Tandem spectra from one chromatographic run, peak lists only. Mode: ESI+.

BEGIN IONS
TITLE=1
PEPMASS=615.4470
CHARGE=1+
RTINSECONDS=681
309.195 223
333.852 248
341.339 307
415.343 666
416.317 449
451.353 275
480.864 273
488.054 261
488.764 229
515.449 250
530.283 313
533.255 240
555.425 328
562.954 249
584.772 547
591.337 231
597.460 817
598.587 999
END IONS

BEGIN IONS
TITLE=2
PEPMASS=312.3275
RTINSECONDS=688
311.295 105
312.263 16
312.273 20
312.299 120
312.328 999
312.364 90
END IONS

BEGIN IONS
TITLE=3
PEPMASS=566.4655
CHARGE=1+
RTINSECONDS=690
548.529 182
549.531 999
550.136 451
END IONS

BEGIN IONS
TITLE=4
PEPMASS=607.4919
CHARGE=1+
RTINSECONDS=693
161.079 191
247.273 241
415.509 345
457.438 255
477.464 316
479.451 300
491.276 210
522.700 430
525.153 248
537.009 261
546.603 328
547.539 424
549.679 999
551.520 765
581.088 462
588.945 355
589.673 999
590.534 351
END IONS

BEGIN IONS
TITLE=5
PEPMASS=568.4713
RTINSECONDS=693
133.087 37
177.113 21
311.296 625
312.299 902
313.302 999
END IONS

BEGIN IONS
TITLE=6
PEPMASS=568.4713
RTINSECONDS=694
311.320 113
312.335 156
313.341 154
549.785 29
551.377 999
END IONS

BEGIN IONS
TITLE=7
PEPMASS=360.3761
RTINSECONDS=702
106.125 145
125.001 39
146.099 50
147.124 100
149.157 26
204.932 25
259.294 85
270.156 43
275.110 28
278.943 29
312.802 155
322.998 32
342.413 999
343.238 38
END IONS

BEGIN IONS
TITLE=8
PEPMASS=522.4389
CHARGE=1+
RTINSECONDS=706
503.878 58
505.358 999
506.044 844
END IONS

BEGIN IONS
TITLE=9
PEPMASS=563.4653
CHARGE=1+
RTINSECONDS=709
133.023 181
239.287 166
295.082 167
327.402 162
374.321 179
399.177 165
412.429 206
447.129 247
479.025 166
481.241 709
489.481 447
503.125 390
504.552 289
505.392 642
517.315 999
518.949 179
545.509 748
546.397 768
END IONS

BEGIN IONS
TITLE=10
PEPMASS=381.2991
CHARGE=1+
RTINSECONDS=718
380.259 6
380.282 16
380.314 15
380.352 999
380.444 10
381.204 7
381.239 15
381.262 16
381.300 859
381.355 222
END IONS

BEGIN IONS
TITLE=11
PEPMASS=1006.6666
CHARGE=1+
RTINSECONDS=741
599.357 212
652.697 51
653.340 144
675.490 56
691.481 77
706.939 76
709.138 605
731.504 211
747.414 184
764.255 298
765.247 999
802.615 52
803.510 108
819.885 219
820.665 154
821.350 658
822.070 87
878.052 81
END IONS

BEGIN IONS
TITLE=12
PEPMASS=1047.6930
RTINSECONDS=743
251.741 322
283.208 360
335.353 235
459.350 237
636.984 620
750.754 605
839.534 736
921.207 238
927.667 396
953.031 364
962.706 306
965.510 646
966.169 290
977.608 379
985.244 388
987.552 984
1003.419 999
1011.555 796
END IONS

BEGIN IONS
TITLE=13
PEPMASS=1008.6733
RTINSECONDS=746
545.345 131
600.402 173
654.340 162
655.171 171
708.944 210
710.270 604
711.363 565
749.412 177
764.881 149
765.917 250
766.584 999
767.505 782
805.387 236
820.855 200
822.339 555
823.397 898
897.649 145
926.380 156
END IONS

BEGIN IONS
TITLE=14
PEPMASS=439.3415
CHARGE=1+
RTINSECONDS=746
217.249 79
237.096 128
253.143 77
263.198 142
327.018 113
338.294 130
340.663 110
352.131 142
355.007 212
357.271 764
371.332 163
379.336 349
383.252 356
404.457 78
420.316 484
421.454 999
422.460 412
428.285 285
END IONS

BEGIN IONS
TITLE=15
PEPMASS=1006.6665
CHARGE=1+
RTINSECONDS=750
599.437 307
653.247 284
675.373 154
691.343 139
709.154 922
711.394 71
731.469 149
747.452 167
763.463 67
764.711 594
765.405 999
766.212 82
803.599 221
819.650 164
820.815 507
821.441 608
877.536 65
948.197 81
END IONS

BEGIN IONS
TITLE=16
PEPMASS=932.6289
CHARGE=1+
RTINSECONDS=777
488.371 345
504.419 291
515.192 233
548.677 258
640.026 280
653.578 201
707.441 237
711.114 450
783.740 177
830.844 332
833.164 999
858.484 362
872.025 365
874.131 279
874.773 401
893.914 340
904.580 240
914.668 460
END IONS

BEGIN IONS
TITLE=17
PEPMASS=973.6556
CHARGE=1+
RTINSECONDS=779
463.314 999
555.342 446
617.315 862
645.209 260
683.439 238
727.516 256
800.600 848
829.704 323
846.439 228
891.245 254
901.396 222
913.669 440
915.339 557
916.426 483
917.593 306
943.397 431
951.305 491
973.662 394
END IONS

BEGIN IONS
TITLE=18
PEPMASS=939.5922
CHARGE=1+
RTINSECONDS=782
630.495 45
631.428 122
637.506 74
638.535 154
639.437 134
659.540 124
660.443 281
661.438 999
662.486 60
END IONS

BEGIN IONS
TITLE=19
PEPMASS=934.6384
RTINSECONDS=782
311.271 74
433.212 71
583.361 77
637.324 87
639.548 128
692.477 67
693.383 168
731.458 383
748.346 163
749.369 999
805.251 162
852.365 157
861.129 155
874.453 114
876.795 87
892.306 120
899.720 371
913.883 64
END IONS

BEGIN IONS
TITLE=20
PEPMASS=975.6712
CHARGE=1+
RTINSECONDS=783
287.002 254
323.338 276
342.271 225
385.217 200
486.421 242
547.823 363
555.374 200
589.704 298
654.344 283
683.464 298
747.285 306
890.334 266
893.506 900
917.536 999
937.549 276
945.368 291
956.854 473
958.314 821
END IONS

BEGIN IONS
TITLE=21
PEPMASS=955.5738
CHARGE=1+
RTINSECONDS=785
504.265 212
575.350 125
661.320 147
663.508 294
677.454 999
695.455 191
720.698 125
783.478 128
811.562 136
851.590 154
855.069 234
869.919 135
897.746 132
899.573 587
919.575 139
925.606 524
927.633 384
937.619 247
END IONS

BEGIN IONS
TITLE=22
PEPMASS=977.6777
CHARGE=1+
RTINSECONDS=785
222.150 434
306.171 369
336.342 286
353.382 492
406.165 409
591.563 538
606.679 313
634.538 472
639.144 481
640.472 492
685.357 999
717.399 363
866.475 588
877.908 847
917.338 601
919.343 491
959.941 872
960.941 444
END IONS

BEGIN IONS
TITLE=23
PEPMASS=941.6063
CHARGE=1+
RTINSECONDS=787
631.525 48
632.550 111
633.529 47
640.579 41
661.552 384
662.558 999
663.575 329
END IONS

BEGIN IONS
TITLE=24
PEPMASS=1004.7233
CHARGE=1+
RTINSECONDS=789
675.445 266
687.442 192
693.632 294
705.309 235
708.518 288
719.221 481
731.606 999
749.577 199
763.563 293
787.716 243
819.891 440
888.338 181
922.719 388
939.869 289
944.612 304
974.952 575
986.293 344
987.672 331
END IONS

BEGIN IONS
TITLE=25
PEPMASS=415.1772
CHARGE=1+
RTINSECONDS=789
107.043 719
119.054 56
149.084 147
159.087 672
161.088 103
171.124 144
173.136 43
185.077 66
189.072 122
201.078 358
203.142 44
213.075 154
219.085 481
231.128 405
249.083 826
267.154 129
309.130 999
397.308 120
END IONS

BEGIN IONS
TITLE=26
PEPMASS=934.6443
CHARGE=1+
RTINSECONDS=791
527.285 152
583.451 53
637.197 83
639.271 37
675.382 89
692.303 109
693.331 400
730.822 57
731.537 435
747.972 243
748.581 61
749.362 999
787.493 98
804.092 29
805.359 203
843.651 83
860.063 33
899.668 328
END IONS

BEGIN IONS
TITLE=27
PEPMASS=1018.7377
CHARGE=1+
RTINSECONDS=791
207.948 135
551.635 175
639.444 288
640.324 116
663.443 352
740.553 265
756.541 167
757.486 138
758.295 378
796.485 117
835.795 130
902.489 102
955.697 945
957.662 135
958.739 999
960.632 208
967.375 240
1000.488 176
END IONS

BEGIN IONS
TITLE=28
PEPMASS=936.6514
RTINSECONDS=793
529.319 165
585.224 167
637.499 128
638.355 142
692.957 129
694.117 196
695.225 419
732.599 309
733.434 691
748.188 167
749.750 458
750.621 835
751.505 999
788.684 130
789.526 236
806.898 135
845.650 257
901.600 427
END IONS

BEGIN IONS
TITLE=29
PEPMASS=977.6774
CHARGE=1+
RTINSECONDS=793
309.321 448
531.370 572
595.589 311
626.322 370
650.361 576
676.576 205
685.572 999
687.510 321
717.363 223
759.428 374
773.847 546
792.596 314
810.647 301
873.764 521
884.442 308
919.648 574
945.699 360
959.484 729
END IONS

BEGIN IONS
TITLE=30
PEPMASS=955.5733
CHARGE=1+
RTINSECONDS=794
325.216 20
647.675 24
657.481 34
661.600 27
663.388 150
676.853 21
677.495 206
695.381 111
843.562 224
898.718 158
899.567 999
900.266 40
919.032 29
925.760 99
END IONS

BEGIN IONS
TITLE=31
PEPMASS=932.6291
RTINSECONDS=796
388.241 144
413.243 106
459.414 182
505.474 177
530.567 100
579.284 104
602.609 238
626.193 107
672.700 184
676.328 529
690.930 151
787.548 883
792.346 135
848.088 103
872.899 174
890.454 192
896.504 257
900.599 999
END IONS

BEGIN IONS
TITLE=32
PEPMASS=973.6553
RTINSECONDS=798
287.175 244
349.020 554
391.470 331
463.354 232
617.562 448
635.520 264
701.398 461
826.506 534
849.481 446
851.418 496
853.598 999
888.905 385
890.511 413
896.912 445
917.653 703
940.691 385
944.076 453
956.172 335
END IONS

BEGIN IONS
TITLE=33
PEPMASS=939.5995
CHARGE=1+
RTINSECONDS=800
631.529 43
632.535 116
639.656 57
640.633 56
661.489 615
662.476 999
663.251 69
801.380 23
824.632 24
858.536 121
909.466 47
922.605 22
END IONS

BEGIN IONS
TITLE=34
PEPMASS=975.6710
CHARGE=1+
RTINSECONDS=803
592.343 534
665.326 300
758.297 371
768.229 472
830.725 370
839.951 323
845.558 302
852.780 732
859.716 361
883.952 730
890.613 320
893.713 504
894.642 240
897.893 278
914.132 164
916.117 393
943.748 201
957.620 999
END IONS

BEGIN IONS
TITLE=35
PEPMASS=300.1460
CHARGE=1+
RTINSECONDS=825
94.987 24
103.073 21
125.167 34
177.168 35
186.999 25
207.136 123
212.930 72
223.122 163
226.209 96
240.241 53
264.203 76
265.262 61
272.287 34
281.338 131
282.316 324
283.355 999
END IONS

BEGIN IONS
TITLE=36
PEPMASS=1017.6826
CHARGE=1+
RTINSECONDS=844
283.301 343
376.876 222
391.077 314
685.565 871
713.445 310
811.391 279
887.539 378
916.558 385
929.498 302
935.383 999
936.271 225
943.710 235
955.847 297
957.685 248
959.616 428
960.630 586
975.419 770
981.440 225
END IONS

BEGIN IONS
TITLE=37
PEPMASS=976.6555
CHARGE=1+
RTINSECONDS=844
457.212 254
513.310 155
563.215 71
569.368 188
619.435 45
620.529 44
621.939 195
623.145 999
625.501 28
675.403 48
677.431 64
678.644 299
679.347 267
731.437 40
733.496 42
734.687 115
735.479 106
791.336 32
END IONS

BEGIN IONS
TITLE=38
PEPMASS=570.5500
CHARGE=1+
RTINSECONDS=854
121.141 44
123.119 49
135.056 115
137.117 33
149.037 32
172.167 72
207.126 37
225.209 453
237.202 32
268.326 50
271.243 29
272.324 999
283.255 27
328.386 163
371.361 141
496.583 143
552.426 42
553.549 182
END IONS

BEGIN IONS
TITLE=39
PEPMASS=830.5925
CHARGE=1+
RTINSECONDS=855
283.008 315
453.410 130
516.964 210
551.890 121
570.941 999
571.734 566
575.133 114
645.636 312
669.485 126
730.604 115
743.508 133
745.990 103
749.518 118
771.711 125
786.099 115
799.335 132
811.743 147
812.481 361
END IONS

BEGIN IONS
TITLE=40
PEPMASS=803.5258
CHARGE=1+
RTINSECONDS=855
184.086 48
293.185 126
307.258 37
311.242 261
331.072 33
339.233 716
385.253 448
465.299 69
475.387 144
575.668 36
597.960 33
649.428 106
681.460 42
703.465 66
729.666 62
773.839 39
785.573 999
803.522 80
END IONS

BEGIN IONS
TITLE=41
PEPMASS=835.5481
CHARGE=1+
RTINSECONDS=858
120.967 103
168.028 236
225.222 25
266.005 999
272.298 26
570.550 297
592.530 53
END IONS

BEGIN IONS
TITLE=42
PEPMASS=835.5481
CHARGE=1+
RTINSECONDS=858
265.927 999
564.271 22
570.515 502
592.622 76
689.905 27
690.535 211
737.653 101
817.095 21
END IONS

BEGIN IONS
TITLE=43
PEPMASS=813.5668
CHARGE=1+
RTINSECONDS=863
493.487 295
501.138 208
570.711 513
627.605 262
650.150 179
672.492 325
689.691 181
701.695 481
731.608 319
739.594 828
753.089 169
753.701 380
754.719 700
755.475 999
771.262 240
795.002 362
795.761 379
796.566 442
END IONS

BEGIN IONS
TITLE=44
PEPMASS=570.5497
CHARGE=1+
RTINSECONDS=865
121.117 42
123.149 44
127.153 22
135.093 103
137.135 46
149.159 49
151.166 48
153.155 32
172.196 22
177.202 33
195.182 26
225.287 413
271.327 23
272.328 999
371.249 60
496.588 139
552.541 41
553.470 160
END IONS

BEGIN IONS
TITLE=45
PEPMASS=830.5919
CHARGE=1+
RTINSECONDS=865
208.141 212
523.414 211
524.524 366
547.723 370
570.584 654
571.593 999
645.622 648
723.717 315
724.403 301
748.364 276
756.364 244
767.182 429
770.923 225
771.838 286
772.620 765
785.929 235
812.872 476
813.762 255
END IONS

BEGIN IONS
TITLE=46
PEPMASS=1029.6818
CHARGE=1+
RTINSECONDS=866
695.510 428
749.008 233
751.517 460
752.517 227
765.072 497
844.601 250
860.771 250
893.753 232
899.630 812
900.627 518
943.393 237
944.603 426
947.516 999
961.726 388
966.625 613
984.724 350
1008.111 243
1012.122 278
END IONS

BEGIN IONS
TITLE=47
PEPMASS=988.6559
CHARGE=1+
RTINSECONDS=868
469.206 344
525.314 167
563.251 75
581.381 190
619.526 30
632.701 55
633.314 31
634.106 188
635.184 999
637.416 39
690.411 245
691.329 401
693.469 26
731.521 39
746.126 75
747.142 206
802.008 27
802.976 23
END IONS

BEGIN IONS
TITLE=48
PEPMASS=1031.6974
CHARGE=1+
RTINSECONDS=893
556.950 120
769.020 113
853.776 153
869.563 157
887.075 242
905.465 122
913.448 122
926.552 145
946.012 125
946.988 225
949.696 115
964.389 124
971.597 999
985.285 110
987.538 181
1001.745 122
1013.842 335
1014.827 299
END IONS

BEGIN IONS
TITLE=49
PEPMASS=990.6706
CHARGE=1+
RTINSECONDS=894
471.157 440
527.229 245
563.184 100
583.291 331
619.272 59
635.632 174
636.630 333
637.230 999
639.261 60
675.378 59
691.648 63
692.610 432
693.276 490
695.495 62
731.456 82
747.796 79
749.128 372
805.369 67
END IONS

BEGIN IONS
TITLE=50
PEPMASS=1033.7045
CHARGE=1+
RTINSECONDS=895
287.260 369
320.999 522
416.251 623
467.096 573
542.429 418
717.425 429
777.598 518
853.677 394
879.551 999
948.502 638
951.548 365
972.117 840
973.676 614
974.617 498
976.246 539
990.129 396
997.775 526
1016.822 450
END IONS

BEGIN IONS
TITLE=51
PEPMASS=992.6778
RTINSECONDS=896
471.294 282
472.255 397
473.305 165
528.457 140
529.369 182
584.372 255
585.433 275
636.660 287
637.545 801
638.441 999
639.329 774
692.547 154
693.522 480
694.484 709
695.453 538
749.483 230
750.472 268
751.346 244
END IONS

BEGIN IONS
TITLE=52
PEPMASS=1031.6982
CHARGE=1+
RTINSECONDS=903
414.975 266
475.355 279
677.096 244
701.288 477
711.700 207
725.611 429
753.567 274
839.692 275
856.379 283
861.604 276
913.657 262
946.603 491
959.939 201
970.709 839
973.775 442
985.285 466
1002.565 463
1012.934 999
END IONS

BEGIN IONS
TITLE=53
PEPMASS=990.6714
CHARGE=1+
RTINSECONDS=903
471.262 369
527.339 164
563.255 61
583.335 282
619.373 36
634.711 37
635.903 132
637.134 999
639.496 31
675.341 58
691.732 66
693.050 579
695.230 51
731.405 73
747.651 60
748.709 121
749.388 194
905.583 86
END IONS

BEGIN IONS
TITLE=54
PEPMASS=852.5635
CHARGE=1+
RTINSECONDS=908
133.087 29
184.074 999
190.093 28
196.937 31
243.073 32
286.992 213
316.717 31
437.033 34
447.824 31
476.829 30
590.536 36
626.352 36
652.014 36
713.333 35
765.448 87
END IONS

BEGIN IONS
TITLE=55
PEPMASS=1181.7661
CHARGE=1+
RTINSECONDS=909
353.417 294
533.435 242
587.274 235
588.954 314
613.108 320
615.228 420
639.520 674
796.664 335
899.658 450
903.331 949
935.850 332
1069.788 563
1096.733 604
1122.826 365
1125.616 491
1147.773 396
1163.867 999
1165.083 283
END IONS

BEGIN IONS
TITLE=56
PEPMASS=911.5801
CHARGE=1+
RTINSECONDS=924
282.971 187
284.066 139
369.323 105
413.211 105
627.536 164
648.766 150
649.570 391
650.740 462
651.603 999
670.647 179
767.373 108
791.619 231
811.371 161
821.712 119
826.614 231
851.477 222
853.559 144
893.541 282
END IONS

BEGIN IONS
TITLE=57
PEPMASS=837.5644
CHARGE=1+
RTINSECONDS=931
269.135 50
393.390 46
481.440 51
511.192 61
555.264 87
651.857 237
652.639 999
673.330 58
742.369 45
744.671 66
745.676 102
749.551 67
750.459 60
776.913 76
777.716 93
778.729 164
819.753 165
820.789 55
END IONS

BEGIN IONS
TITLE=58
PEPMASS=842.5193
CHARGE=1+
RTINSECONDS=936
265.926 999
463.299 27
577.506 480
599.467 51
697.458 229
744.542 129
END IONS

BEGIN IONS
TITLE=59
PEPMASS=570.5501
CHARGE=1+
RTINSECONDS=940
121.007 45
123.136 52
135.056 89
137.089 46
149.079 64
151.077 43
153.126 24
158.190 44
163.099 41
172.137 37
207.191 47
225.142 444
254.231 207
271.299 36
272.280 999
328.341 101
496.559 105
553.403 22
END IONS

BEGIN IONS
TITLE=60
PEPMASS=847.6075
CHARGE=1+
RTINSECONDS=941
184.094 247
283.241 397
423.147 337
459.347 537
505.424 270
509.355 463
604.634 999
648.427 238
662.646 396
747.913 225
749.042 304
765.609 392
787.293 256
788.838 641
789.914 257
811.627 270
828.554 262
829.650 918
END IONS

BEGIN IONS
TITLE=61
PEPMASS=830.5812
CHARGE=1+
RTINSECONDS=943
184.142 72
265.959 138
463.296 99
475.422 97
570.626 425
571.596 355
588.414 75
645.547 169
699.458 76
700.456 84
724.580 69
727.011 139
741.985 81
743.491 999
756.697 77
770.645 215
771.536 143
811.782 99
END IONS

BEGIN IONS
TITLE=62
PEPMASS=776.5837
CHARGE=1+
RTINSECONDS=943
184.010 337
504.396 496
522.368 999
593.475 39
717.494 97
758.599 74
END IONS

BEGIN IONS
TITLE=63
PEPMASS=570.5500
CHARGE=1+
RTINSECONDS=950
121.153 38
123.115 53
125.140 25
135.073 96
137.152 43
149.095 49
151.148 32
172.225 30
207.131 57
225.194 444
254.281 161
272.300 999
328.258 118
496.037 33
496.678 94
END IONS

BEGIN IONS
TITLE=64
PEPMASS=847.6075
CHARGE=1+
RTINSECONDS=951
221.930 297
282.973 196
459.273 140
461.308 140
506.251 198
509.400 237
560.531 108
576.784 127
626.625 108
662.580 315
706.547 99
746.613 288
747.568 165
787.143 144
787.870 120
788.964 567
789.637 999
829.709 296
END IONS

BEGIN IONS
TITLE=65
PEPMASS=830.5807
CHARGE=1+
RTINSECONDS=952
184.043 185
265.999 205
554.540 99
570.668 675
571.533 505
588.374 279
609.714 94
645.402 254
682.432 119
685.186 94
743.542 999
744.749 231
771.571 513
772.693 163
812.029 200
812.751 268
813.662 94
826.088 124
END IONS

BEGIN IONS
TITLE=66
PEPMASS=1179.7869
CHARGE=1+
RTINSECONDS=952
328.356 821
563.335 528
591.394 407
825.361 784
842.709 620
874.826 746
921.697 302
973.679 615
1039.278 423
1045.604 582
1090.889 300
1094.804 999
1105.603 290
1118.886 509
1122.112 928
1123.941 451
1126.781 289
1163.910 342
END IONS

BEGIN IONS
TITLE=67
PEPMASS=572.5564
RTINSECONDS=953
121.164 102
123.090 90
135.025 122
136.155 88
137.092 85
149.075 91
225.207 532
226.190 440
227.247 87
254.285 265
255.295 277
272.275 880
273.283 999
274.312 269
328.315 96
329.399 170
497.597 158
498.525 110
END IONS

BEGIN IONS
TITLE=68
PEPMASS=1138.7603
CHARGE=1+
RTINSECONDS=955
163.112 62
205.123 74
219.176 484
286.992 73
415.177 136
471.240 113
527.304 77
563.230 999
619.293 690
675.356 784
711.280 79
729.294 81
731.419 861
767.348 54
787.481 375
823.413 41
843.544 287
874.543 65
END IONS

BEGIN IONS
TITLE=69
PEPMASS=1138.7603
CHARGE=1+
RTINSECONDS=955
563.292 383
619.349 409
675.423 574
727.101 43
728.400 387
729.334 999
731.493 792
783.271 131
784.732 653
785.453 659
786.444 38
787.543 177
839.470 73
841.072 922
843.573 150
896.564 185
897.497 206
953.445 61
END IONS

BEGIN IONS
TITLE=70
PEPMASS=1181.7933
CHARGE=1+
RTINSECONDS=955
593.308 288
596.095 151
729.226 234
733.536 255
824.344 290
831.542 154
870.501 220
874.795 999
875.670 890
876.880 351
897.790 245
921.735 291
994.621 270
1095.883 199
1122.151 148
1125.072 434
1126.243 404
1138.271 259
END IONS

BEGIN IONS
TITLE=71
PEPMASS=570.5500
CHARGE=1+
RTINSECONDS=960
121.134 54
123.083 49
125.153 27
135.040 108
137.131 40
149.167 55
151.111 33
163.201 33
225.164 414
254.302 184
271.292 32
272.308 999
328.380 128
496.597 102
514.533 26
553.426 29
END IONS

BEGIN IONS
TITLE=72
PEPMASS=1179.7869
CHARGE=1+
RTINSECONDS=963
419.266 134
652.418 136
703.759 142
723.456 151
765.493 286
786.663 264
820.334 163
821.476 200
888.035 175
948.725 234
1050.008 165
1095.059 248
1098.620 134
1103.949 172
1119.464 215
1120.687 182
1121.840 999
1127.124 183
END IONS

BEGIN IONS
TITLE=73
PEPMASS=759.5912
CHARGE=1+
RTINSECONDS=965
184.128 22
399.413 50
572.712 45
574.666 104
618.561 98
700.751 161
701.512 999
702.127 39
709.697 24
715.581 38
716.500 124
741.698 61
END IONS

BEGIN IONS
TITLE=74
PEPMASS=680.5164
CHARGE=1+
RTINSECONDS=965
184.074 999
185.078 284
186.079 135
END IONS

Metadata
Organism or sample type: Homo sapiens
Instrument: LTQ Orbitrap Velos
Preparation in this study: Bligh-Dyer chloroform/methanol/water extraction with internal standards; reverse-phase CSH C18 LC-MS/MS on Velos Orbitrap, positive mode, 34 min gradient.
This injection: treatment: viral protein NSP11 plasmid; strain: HEK293T; time: 48 h; material: cells
Data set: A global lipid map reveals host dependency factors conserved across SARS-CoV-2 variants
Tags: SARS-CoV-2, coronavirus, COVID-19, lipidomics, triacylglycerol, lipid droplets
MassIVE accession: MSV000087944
